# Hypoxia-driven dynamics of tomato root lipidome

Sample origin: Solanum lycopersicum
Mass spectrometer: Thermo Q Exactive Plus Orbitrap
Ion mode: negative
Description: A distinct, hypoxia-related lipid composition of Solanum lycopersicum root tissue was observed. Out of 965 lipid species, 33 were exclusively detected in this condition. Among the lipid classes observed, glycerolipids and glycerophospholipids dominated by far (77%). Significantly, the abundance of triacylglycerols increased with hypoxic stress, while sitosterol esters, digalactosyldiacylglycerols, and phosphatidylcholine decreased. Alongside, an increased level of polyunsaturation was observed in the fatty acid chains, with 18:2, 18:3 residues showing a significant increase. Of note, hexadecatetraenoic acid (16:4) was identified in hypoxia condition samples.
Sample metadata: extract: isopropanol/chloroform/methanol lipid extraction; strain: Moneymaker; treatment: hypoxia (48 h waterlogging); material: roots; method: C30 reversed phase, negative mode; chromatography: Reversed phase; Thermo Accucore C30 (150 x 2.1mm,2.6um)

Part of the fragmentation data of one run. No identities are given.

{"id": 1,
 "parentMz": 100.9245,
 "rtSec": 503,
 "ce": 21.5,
 "ms2": {"83.9296": 2.0, "100.9246": 100.0}}

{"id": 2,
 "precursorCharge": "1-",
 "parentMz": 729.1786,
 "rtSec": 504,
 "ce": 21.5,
 "ms2": {"90.0321": 5.6, "91.0207": 33.4, "165.0398": 100.0, "220.7572": 6.3, "223.0273": 16.6, "239.0588": 9.3, "611.3376": 7.0, "678.6487": 7.8}}

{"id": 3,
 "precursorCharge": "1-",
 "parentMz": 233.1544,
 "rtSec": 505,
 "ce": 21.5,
 "ms2": {"65.9095": 0.6, "83.0487": 1.3, "159.0656": 0.9, "233.1541": 100.0}}

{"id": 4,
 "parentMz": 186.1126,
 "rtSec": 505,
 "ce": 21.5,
 "ms2": {"71.0545": 11.8, "71.0681": 2.8, "76.0170": 2.9, "99.9244": 3.2, "125.0958": 58.4, "127.8884": 5.3, "142.0947": 4.1, "142.8970": 14.3, "158.8917": 18.4, "186.1126": 100.0}}

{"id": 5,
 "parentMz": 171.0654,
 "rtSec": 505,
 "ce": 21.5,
 "ms2": {"69.9907": 9.2, "127.0751": 100.0, "127.1114": 22.4, "171.0655": 49.4}}

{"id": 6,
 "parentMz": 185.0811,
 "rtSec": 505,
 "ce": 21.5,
 "ms2": {"98.9914": 7.4, "123.0803": 11.7, "125.0958": 14.0, "140.8675": 10.7, "140.8987": 71.6, "141.0910": 100.0, "141.9038": 9.6, "156.8936": 78.7, "167.1011": 7.6, "185.0811": 83.8}}

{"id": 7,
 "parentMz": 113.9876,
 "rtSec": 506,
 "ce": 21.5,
 "ms2": {"59.0487": 4.4, "68.9942": 100.0, "69.9976": 74.2, "97.9299": 37.1, "113.9877": 17.8}}

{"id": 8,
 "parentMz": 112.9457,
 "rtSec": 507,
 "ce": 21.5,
 "ms2": {"68.9942": 100.0}}

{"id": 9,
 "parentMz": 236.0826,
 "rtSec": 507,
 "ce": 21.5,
 "ms2": {"70.8792": 43.8, "91.9297": 20.7, "103.9187": 35.4, "107.9246": 14.4, "112.9840": 17.9, "146.9376": 12.6, "174.0085": 28.6, "176.0243": 71.7, "178.0401": 100.0, "236.0814": 25.4}}

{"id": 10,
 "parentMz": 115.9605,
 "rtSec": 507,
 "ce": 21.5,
 "ms2": {"99.9243": 100.0, "115.9572": 4.6}}

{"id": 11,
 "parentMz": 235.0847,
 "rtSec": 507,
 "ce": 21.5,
 "ms2": {"90.9316": 52.6, "102.9321": 33.3, "103.9185": 40.2, "106.9267": 37.7, "128.9844": 37.6, "143.8493": 23.5, "145.0158": 85.0, "146.9588": 100.0, "202.9396": 26.7}}

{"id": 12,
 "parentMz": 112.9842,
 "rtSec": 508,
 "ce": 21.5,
 "ms2": {"68.9942": 100.0, "112.9842": 9.9}}
